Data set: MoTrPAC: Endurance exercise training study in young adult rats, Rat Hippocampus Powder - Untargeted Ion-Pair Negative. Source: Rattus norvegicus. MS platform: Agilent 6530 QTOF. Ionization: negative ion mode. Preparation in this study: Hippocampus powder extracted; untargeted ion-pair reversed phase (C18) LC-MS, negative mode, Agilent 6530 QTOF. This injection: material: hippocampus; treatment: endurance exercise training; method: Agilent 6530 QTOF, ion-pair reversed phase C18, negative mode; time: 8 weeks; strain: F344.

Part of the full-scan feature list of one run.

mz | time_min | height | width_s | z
340.995 | 7.67 | 1.3e3 | 16 | -
234.976 | 7.67 | 1.2e3 | 15 | -
516.955 | 7.67 | 1.2e3 | 12 | -
130.944 | 7.68 | 4.6e3 | 15 | -
119.947 | 7.68 | 1.5e3 | 13 | -
141.017 | 7.68 | 1.5e3 | 24 | -
577.016 | 7.68 | 1.3e3 | 8 | -
188.018 | 7.68 | 1.2e3 | 11 | -
407.020 | 7.68 | 1.1e3 | 7 | -
59.015 | 7.70 | 2.3e3 | 20 | -
381.009 | 7.70 | 2.0e3 | 31 | -
400.080 | 7.70 | 1.7e3 | 9 | -
61.989 | 7.71 | 4.2e3 | 43 | -
378.099 | 7.71 | 2.3e3 | 11 | -
217.004 | 7.71 | 1.7e3 | 16 | -
609.014 | 7.71 | 1.6e3 | 8 | -
496.192 | 7.71 | 1.3e3 | 10 | -
541.034 | 7.73 | 4.6e3 | 7 | 1
325.014 | 7.73 | 3.5e3 | 8 | 1
438.994 | 7.73 | 3.4e3 | 10 | -
607.028 | 7.73 | 2.8e3 | 5 | -
585.044 | 7.73 | 2.7e3 | 6 | -
527.011 | 7.73 | 2.3e3 | 9 | -
602.999 | 7.73 | 2.3e3 | 14 | -
423.025 | 7.73 | 2.2e3 | 14 | -
563.013 | 7.73 | 1.6e3 | 12 | -
341.025 | 7.73 | 1.6e3 | 11 | -
666.997 | 7.73 | 1.3e3 | 7 | -
584.989 | 7.73 | 1.2e3 | 6 | -
363.007 | 7.75 | 4.0e3 | 8 | -
520.996 | 7.75 | 3.0e3 | 13 | -
638.129 | 7.75 | 1.5e3 | 9 | -
801.063 | 7.75 | 1.5e3 | 6 | -
622.991 | 7.75 | 1.4e3 | 10 | -
344.001 | 7.75 | 1.3e3 | 10 | -
365.982 | 7.75 | 1.2e3 | 5 | -
445.010 | 7.76 | 3.8e3 | 8 | -
358.946 | 7.76 | 1.8e3 | 9 | -
823.047 | 7.76 | 1.4e3 | 6 | -
417.012 | 7.76 | 1.3e3 | 10 | -
548.976 | 7.76 | 1.3e3 | 11 | -
451.002 | 7.78 | 5.0e3 | 6 | -
711.032 | 7.78 | 1.8e3 | 6 | 1
360.971 | 7.78 | 1.5e3 | 5 | -
376.119 | 7.78 | 1.5e3 | 15 | -
467.053 | 7.78 | 1.2e3 | 10 | -
924.993 | 7.78 | 1.1e3 | 7 | -
429.020 | 7.80 | 4.9e3 | 7 | -
168.991 | 7.80 | 2.8e3 | 8 | -
96.970 | 7.80 | 2.1e3 | 12 | -
620.999 | 7.80 | 1.9e3 | 9 | -
642.981 | 7.80 | 1.6e3 | 7 | -
276.941 | 7.81 | 1.1e3 | 14 | -
605.041 | 7.85 | 4.6e3 | 8 | 1
268.916 | 7.85 | 3.6e3 | 12 | -
775.036 | 7.85 | 2.9e3 | 5 | -
797.018 | 7.85 | 1.8e3 | 8 | -
338.990 | 7.85 | 1.5e3 | 9 | -
627.018 | 7.85 | 1.3e3 | 7 | -
887.051 | 7.85 | 1.2e3 | 7 | -
876.986 | 7.85 | 1.2e3 | 6 | -
634.968 | 7.85 | 1.2e3 | 7 | -
511.036 | 7.86 | 3.1e3 | 6 | -
1053.001 | 7.86 | 1.8e3 | 7 | 1
612.984 | 7.86 | 1.5e3 | 7 | -
768.969 | 7.86 | 1.3e3 | 5 | -
481.011 | 7.86 | 1.2e3 | 4 | -
486.963 | 7.86 | 1.2e3 | 5 | -
575.029 | 7.86 | 1.1e3 | 8 | -
951.058 | 7.88 | 4.3e3 | 6 | 1
449.058 | 7.88 | 4.0e3 | 7 | -
599.986 | 7.88 | 2.7e3 | 8 | -
503.000 | 7.88 | 2.4e3 | 9 | -
536.991 | 7.88 | 1.9e3 | 7 | -
706.992 | 7.88 | 1.9e3 | 8 | -
946.010 | 7.88 | 1.8e3 | 7 | -
745.032 | 7.88 | 1.7e3 | 7 | -
690.019 | 7.88 | 1.4e3 | 7 | -
713.010 | 7.88 | 1.4e3 | 6 | -
939.985 | 7.88 | 1.4e3 | 7 | -
865.068 | 7.88 | 1.3e3 | 7 | -
78.960 | 7.88 | 1.1e3 | 11 | -
691.028 | 7.90 | 5.4e3 | 6 | 1
420.998 | 7.90 | 5.3e3 | 8 | 1
427.014 | 7.90 | 4.0e3 | 7 | -
1163.079 | 7.90 | 3.6e3 | 6 | 1
1185.060 | 7.90 | 3.1e3 | 6 | 1
685.012 | 7.90 | 3.0e3 | 5 | -
767.021 | 7.90 | 2.9e3 | 7 | -
1009.046 | 7.90 | 2.9e3 | 6 | -
429.988 | 7.90 | 2.8e3 | 8 | -
423.969 | 7.90 | 2.7e3 | 5 | -
509.017 | 7.90 | 2.6e3 | 8 | -
553.049 | 7.90 | 2.2e3 | 8 | -
442.984 | 7.90 | 1.9e3 | 10 | -
748.008 | 7.90 | 1.9e3 | 6 | -
524.983 | 7.90 | 1.7e3 | 9 | -
1121.054 | 7.90 | 1.5e3 | 7 | -
1116.004 | 7.90 | 1.4e3 | 6 | -
1143.031 | 7.90 | 1.3e3 | 7 | -
471.040 | 7.90 | 1.2e3 | 7 | -
959.003 | 7.90 | 1.1e3 | 7 | -
547.022 | 7.90 | 1.1e3 | 7 | -
754.024 | 7.91 | 4.1e3 | 6 | 1
405.032 | 7.91 | 3.6e3 | 8 | -
1100.045 | 7.91 | 2.7e3 | 6 | 1
492.983 | 7.91 | 2.6e3 | 7 | -
1031.027 | 7.91 | 2.6e3 | 7 | -
983.992 | 7.91 | 2.5e3 | 11 | -
789.004 | 7.91 | 2.4e3 | 7 | -
1113.038 | 7.91 | 2.0e3 | 6 | -
606.984 | 7.91 | 1.3e3 | 7 | -
1036.034 | 7.93 | 1.2e3 | 7 | 1
873.987 | 7.93 | 1.1e3 | 7 | -
1032.034 | 7.96 | 3.4e3 | 5 | 1
1010.052 | 7.96 | 2.6e3 | 4 | -
1071.052 | 7.98 | 4.8e3 | 4 | -
61.985 | 7.98 | 3.8e3 | 5 | -
422.924 | 7.98 | 3.6e3 | 4 | -
792.989 | 7.98 | 2.0e3 | 5 | -
709.019 | 7.98 | 1.9e3 | 7 | -
1057.047 | 7.98 | 1.9e3 | 4 | -
1094.028 | 7.98 | 1.7e3 | 3 | -
553.993 | 7.98 | 1.2e3 | 5 | -
717.018 | 8.00 | 3.6e3 | 5 | -
607.027 | 8.00 | 3.3e3 | 5 | -
517.002 | 8.00 | 3.1e3 | 5 | -
1065.045 | 8.00 | 2.3e3 | 5 | -
78.954 | 8.00 | 1.6e3 | 5 | -
444.983 | 8.00 | 1.5e3 | 5 | -
577.017 | 8.00 | 1.5e3 | 5 | -
851.976 | 8.00 | 1.4e3 | 5 | -
450.992 | 8.00 | 1.3e3 | 5 | -
985.066 | 8.00 | 1.2e3 | 4 | -
755.014 | 8.00 | 1.1e3 | 6 | -
384.005 | 8.01 | 5.0e3 | 5 | -
622.037 | 8.01 | 4.6e3 | 5 | 1
1097.064 | 8.01 | 4.5e3 | 5 | -
466.003 | 8.01 | 3.3e3 | 5 | -
461.944 | 8.01 | 2.8e3 | 5 | -
1043.061 | 8.01 | 1.9e3 | 5 | 1
268.897 | 8.01 | 1.9e3 | 4 | -
1140.018 | 8.01 | 1.8e3 | 7 | -
446.934 | 8.01 | 1.7e3 | 5 | -
866.988 | 8.01 | 1.7e3 | 5 | -
410.008 | 8.01 | 1.6e3 | 5 | -
1083.055 | 8.01 | 1.2e3 | 4 | -
733.032 | 8.03 | 4.8e3 | 7 | 1
816.999 | 8.03 | 4.7e3 | 5 | 1
769.018 | 8.03 | 4.2e3 | 4 | 1
1119.045 | 8.03 | 3.2e3 | 4 | 1
1134.047 | 8.03 | 3.0e3 | 4 | -
902.553 | 8.03 | 1.9e3 | 4 | 2
1081.588 | 8.03 | 1.8e3 | 5 | -
1077.071 | 8.03 | 1.8e3 | 4 | -
853.987 | 8.03 | 1.4e3 | 4 | -
1065.574 | 8.03 | 1.4e3 | 4 | -
1195.993 | 8.03 | 1.1e3 | 4 | -
1127.033 | 8.03 | 1.1e3 | 5 | -
1099.076 | 8.05 | 2.8e3 | 6 | -
1106.047 | 8.05 | 1.1e3 | 8 | -
733.081 | 8.08 | 4.1e3 | 4 | -
754.060 | 8.08 | 3.3e3 | 4 | -
1139.099 | 8.08 | 2.5e3 | 4 | 1
826.048 | 8.08 | 2.2e3 | 5 | 1
708.067 | 8.08 | 2.1e3 | 5 | -
348.043 | 8.08 | 2.0e3 | 4 | -
1148.097 | 8.08 | 1.8e3 | 4 | -
785.041 | 8.08 | 1.3e3 | 5 | -
817.056 | 8.10 | 4.1e3 | 5 | 1
432.017 | 8.10 | 2.5e3 | 5 | -
848.035 | 8.10 | 2.3e3 | 5 | -
854.048 | 8.10 | 1.2e3 | 6 | -
469.015 | 8.10 | 1.2e3 | 5 | -
1071.125 | 8.10 | 1.1e3 | 5 | 1
917.045 | 8.11 | 2.6e3 | 6 | -
867.047 | 8.11 | 1.7e3 | 6 | 1
532.005 | 8.11 | 1.6e3 | 7 | -
699.075 | 8.13 | 2.5e3 | 8 | -
911.027 | 8.13 | 1.4e3 | 7 | -
217.003 | 8.15 | 1.3e3 | 21 | -
587.006 | 8.15 | 1.2e3 | 8 | -
1084.112 | 8.15 | 1.1e3 | 4 | -
721.056 | 8.16 | 2.5e3 | 8 | 1
59.015 | 8.16 | 1.3e3 | 30 | -
463.011 | 8.23 | 1.9e3 | 21 | -
161.914 | 8.25 | 1.3e3 | 13 | -
580.986 | 8.26 | 1.1e3 | 10 | -
505.000 | 8.31 | 2.1e3 | 15 | -
480.983 | 8.31 | 1.6e3 | 6 | -
356.104 | 8.31 | 1.6e3 | 5 | -
465.987 | 8.31 | 1.3e3 | 20 | -
249.007 | 8.31 | 1.2e3 | 4 | -
134.047 | 8.33 | 1.7e3 | 6 | -
116.929 | 8.33 | 1.4e3 | 11 | -
611.144 | 8.33 | 1.2e3 | 22 | -
587.000 | 8.35 | 1.3e3 | 12 | -
387.026 | 8.36 | 1.6e3 | 14 | -
658.261 | 8.36 | 1.4e3 | 11 | -
132.924 | 8.36 | 1.1e3 | 9 | -
130.944 | 8.38 | 2.5e3 | 14 | -
381.009 | 8.41 | 1.2e3 | 23 | -
1169.123 | 8.48 | 4.8e3 | 3 | -
432.037 | 8.48 | 4.5e3 | 4 | -
516.012 | 8.48 | 3.9e3 | 4 | -
532.043 | 8.48 | 3.6e3 | 5 | -
710.121 | 8.48 | 2.2e3 | 4 | -
505.047 | 8.48 | 1.4e3 | 13 | -
606.086 | 8.50 | 5.3e3 | 13 | -
813.073 | 8.50 | 5.2e3 | 14 | -
1056.184 | 8.50 | 4.0e3 | 12 | 1
794.061 | 8.50 | 3.9e3 | 13 | 1
1074.157 | 8.50 | 2.9e3 | 10 | -
896.617 | 8.50 | 2.7e3 | 9 | -
797.103 | 8.50 | 2.4e3 | 14 | -
461.997 | 8.50 | 2.4e3 | 14 | -
96.970 | 8.50 | 2.1e3 | 9 | -
1063.668 | 8.50 | 2.1e3 | 10 | -
749.040 | 8.50 | 2.1e3 | 11 | -
558.067 | 8.50 | 1.6e3 | 12 | -
458.070 | 8.50 | 1.4e3 | 6 | -
809.060 | 8.50 | 1.4e3 | 12 | -
52.927 | 8.50 | 1.3e3 | 7 | -
52.854 | 8.50 | 1.2e3 | 7 | -
815.024 | 8.50 | 1.2e3 | 15 | -
103.742 | 8.50 | 1.2e3 | 5 | -
732.081 | 8.50 | 1.1e3 | 16 | -
668.111 | 8.50 | 1.1e3 | 4 | -
61.697 | 8.51 | 4.2e3 | 6 | -
368.038 | 8.51 | 4.0e3 | 13 | -
885.624 | 8.51 | 3.4e3 | 9 | -
62.335 | 8.51 | 2.5e3 | 6 | -
61.856 | 8.51 | 2.3e3 | 7 | -
1097.106 | 8.51 | 2.3e3 | 10 | 1
62.281 | 8.51 | 2.1e3 | 7 | -
79.151 | 8.51 | 1.9e3 | 5 | -
1060.161 | 8.51 | 1.8e3 | 8 | -
211.002 | 8.51 | 1.8e3 | 8 | -
62.175 | 8.51 | 1.7e3 | 6 | -
1066.171 | 8.51 | 1.5e3 | 9 | -
1054.202 | 8.51 | 1.4e3 | 6 | -
64.746 | 8.51 | 1.4e3 | 8 | -
80.744 | 8.51 | 1.3e3 | 7 | -
628.091 | 8.51 | 1.3e3 | 6 | -
472.085 | 8.51 | 1.3e3 | 12 | -
1140.103 | 8.51 | 1.3e3 | 9 | -
64.639 | 8.51 | 1.2e3 | 7 | -
60.117 | 8.53 | 4.0e3 | 5 | -
60.038 | 8.53 | 4.0e3 | 6 | -
59.803 | 8.53 | 3.6e3 | 6 | -
124.246 | 8.53 | 3.2e3 | 4 | -
100.743 | 8.53 | 2.9e3 | 5 | -
61.168 | 8.53 | 2.8e3 | 5 | -
61.777 | 8.53 | 2.7e3 | 6 | -
89.745 | 8.53 | 2.7e3 | 5 | -
80.566 | 8.53 | 2.6e3 | 6 | -
443.987 | 8.53 | 2.4e3 | 7 | -
100.809 | 8.53 | 2.1e3 | 5 | -
102.109 | 8.53 | 2.1e3 | 6 | -
80.447 | 8.53 | 2.0e3 | 4 | -
62.229 | 8.53 | 2.0e3 | 4 | -
75.138 | 8.53 | 1.7e3 | 5 | -
100.679 | 8.53 | 1.6e3 | 6 | -
576.075 | 8.53 | 1.5e3 | 13 | -
89.932 | 8.53 | 1.4e3 | 4 | -
60.956 | 8.53 | 1.4e3 | 7 | -
125.518 | 8.53 | 1.3e3 | 5 | -
60.787 | 8.53 | 1.2e3 | 5 | -
51.302 | 8.53 | 1.2e3 | 5 | -
60.011 | 8.55 | 4.4e3 | 6 | -
59.881 | 8.55 | 4.4e3 | 6 | -
79.268 | 8.55 | 4.1e3 | 6 | -
61.116 | 8.55 | 3.5e3 | 7 | -
80.626 | 8.55 | 3.3e3 | 5 | -
61.063 | 8.55 | 3.2e3 | 8 | -
61.617 | 8.55 | 3.0e3 | 7 | -
79.209 | 8.55 | 2.9e3 | 6 | -
78.961 | 8.55 | 2.6e3 | 10 | -
59.854 | 8.55 | 2.6e3 | 4 | -
60.065 | 8.55 | 2.6e3 | 4 | -
79.387 | 8.55 | 2.4e3 | 5 | -
89.651 | 8.55 | 2.4e3 | 6 | -
79.330 | 8.55 | 2.3e3 | 4 | -
61.011 | 8.55 | 2.2e3 | 6 | -
89.839 | 8.55 | 2.2e3 | 4 | -
102.173 | 8.55 | 2.1e3 | 6 | -
61.539 | 8.55 | 2.0e3 | 5 | -
102.239 | 8.55 | 1.8e3 | 5 | -
75.178 | 8.55 | 1.7e3 | 5 | -
60.747 | 8.55 | 1.7e3 | 5 | -
60.826 | 8.55 | 1.6e3 | 5 | -
60.195 | 8.55 | 1.4e3 | 8 | -
62.494 | 8.55 | 1.4e3 | 7 | -
106.438 | 8.55 | 1.3e3 | 4 | -
89.700 | 8.55 | 1.3e3 | 4 | -
60.906 | 8.55 | 1.2e3 | 7 | -
1059.157 | 8.56 | 4.2e3 | 8 | 2
1070.153 | 8.56 | 4.1e3 | 10 | 2
61.222 | 8.56 | 2.3e3 | 7 | -
793.044 | 8.56 | 2.2e3 | 11 | -
707.138 | 8.56 | 2.0e3 | 10 | -
886.125 | 8.56 | 1.8e3 | 9 | -
81.812 | 8.56 | 1.8e3 | 6 | -
61.274 | 8.56 | 1.8e3 | 5 | -
125.799 | 8.56 | 1.6e3 | 5 | -
128.929 | 8.56 | 1.5e3 | 7 | -
81.933 | 8.56 | 1.5e3 | 6 | -
62.016 | 8.56 | 1.5e3 | 9 | -
466.013 | 8.56 | 1.4e3 | 15 | -
60.165 | 8.56 | 1.1e3 | 8 | -
1096.103 | 8.58 | 4.8e3 | 11 | -
888.632 | 8.58 | 4.6e3 | 10 | 2
1160.140 | 8.58 | 3.8e3 | 11 | 1
63.455 | 8.58 | 3.5e3 | 9 | -
670.093 | 8.58 | 2.3e3 | 12 | -
63.294 | 8.58 | 1.9e3 | 9 | -
63.374 | 8.58 | 1.7e3 | 8 | -
445.032 | 8.58 | 1.6e3 | 11 | -
63.616 | 8.58 | 1.5e3 | 8 | -
64.584 | 8.58 | 1.5e3 | 10 | -
65.397 | 8.58 | 1.4e3 | 8 | -
65.234 | 8.58 | 1.3e3 | 9 | -
926.333 | 8.58 | 1.2e3 | 14 | -
66.541 | 8.58 | 1.1e3 | 8 | -
504.045 | 8.60 | 5.2e3 | 12 | -
1100.118 | 8.60 | 4.9e3 | 8 | 1
1081.139 | 8.60 | 4.6e3 | 11 | 2
731.078 | 8.60 | 4.1e3 | 13 | -
900.125 | 8.60 | 2.9e3 | 6 | -
897.118 | 8.60 | 2.6e3 | 9 | -
1074.661 | 8.60 | 2.1e3 | 8 | -
814.075 | 8.60 | 1.8e3 | 14 | -
67.033 | 8.60 | 1.7e3 | 8 | -
718.108 | 8.60 | 1.5e3 | 11 | -
1077.185 | 8.60 | 1.5e3 | 10 | -
793.085 | 8.60 | 1.2e3 | 12 | -
56.246 | 8.60 | 1.1e3 | 4 | -
83.254 | 8.60 | 1.1e3 | 8 | -
709.118 | 8.61 | 5.0e3 | 15 | -
526.028 | 8.61 | 4.7e3 | 10 | 1
1182.122 | 8.61 | 3.4e3 | 8 | 1
1084.648 | 8.61 | 3.2e3 | 5 | -
835.058 | 8.61 | 2.5e3 | 10 | -
942.114 | 8.61 | 2.2e3 | 4 | -
819.086 | 8.61 | 2.2e3 | 11 | 1
507.021 | 8.61 | 2.1e3 | 12 | -
453.017 | 8.61 | 1.9e3 | 18 | -
433.037 | 8.61 | 1.3e3 | 8 | -
953.146 | 8.61 | 1.2e3 | 17 | -
532.044 | 8.63 | 4.6e3 | 11 | 1
1163.107 | 8.63 | 3.3e3 | 7 | 1
1106.127 | 8.63 | 2.6e3 | 8 | -
816.048 | 8.63 | 2.6e3 | 9 | 1
1118.085 | 8.63 | 2.0e3 | 13 | -
611.004 | 8.63 | 1.6e3 | 5 | -
537.993 | 8.63 | 1.6e3 | 9 | -
886.058 | 8.63 | 1.6e3 | 9 | -
509.993 | 8.63 | 1.5e3 | 8 | -
1087.153 | 8.63 | 1.4e3 | 13 | -
1191.107 | 8.63 | 1.4e3 | 6 | -
753.061 | 8.63 | 1.3e3 | 8 | -
546.977 | 8.63 | 1.1e3 | 6 | -
915.108 | 8.65 | 4.1e3 | 6 | 1
568.046 | 8.65 | 3.5e3 | 6 | -
937.092 | 8.65 | 3.3e3 | 5 | 1
529.005 | 8.65 | 2.7e3 | 7 | -
1185.091 | 8.65 | 2.2e3 | 7 | 1
608.031 | 8.65 | 1.9e3 | 10 | -
690.032 | 8.65 | 1.5e3 | 10 | -
822.062 | 8.65 | 1.4e3 | 18 | -
879.040 | 8.65 | 1.3e3 | 9 | -
589.021 | 8.65 | 1.3e3 | 9 | -
607.087 | 8.65 | 1.2e3 | 14 | -
997.115 | 8.65 | 1.2e3 | 6 | -
653.024 | 8.65 | 1.2e3 | 5 | -
1162.084 | 8.65 | 1.2e3 | 7 | -
516.012 | 8.66 | 3.9e3 | 11 | -
535.018 | 8.66 | 2.8e3 | 11 | -
1011.312 | 8.66 | 2.4e3 | 10 | 1
600.989 | 8.66 | 2.2e3 | 9 | -
560.080 | 8.66 | 1.4e3 | 6 | -
614.048 | 8.68 | 1.7e3 | 10 | -
970.034 | 8.68 | 1.7e3 | 13 | -
617.021 | 8.68 | 1.3e3 | 12 | -
885.056 | 8.70 | 3.4e3 | 12 | -
130.945 | 8.70 | 1.8e3 | 12 | -
685.966 | 8.70 | 1.5e3 | 7 | -
982.019 | 8.70 | 1.2e3 | 24 | -
463.011 | 8.78 | 1.6e3 | 13 | -
608.100 | 8.78 | 1.2e3 | 7 | -
422.997 | 8.86 | 1.5e3 | 4 | -
505.001 | 8.90 | 1.1e3 | 18 | -
1051.947 | 8.91 | 1.1e3 | 31 | -
675.110 | 8.96 | 1.2e3 | 6 | -
59.015 | 8.98 | 1.5e3 | 16 | -
413.021 | 8.98 | 1.2e3 | 7 | -
506.156 | 9.00 | 4.9e3 | 6 | -
1002.171 | 9.00 | 4.4e3 | 5 | 1
962.182 | 9.00 | 3.9e3 | 3 | -
740.085 | 9.00 | 3.0e3 | 3 | 1
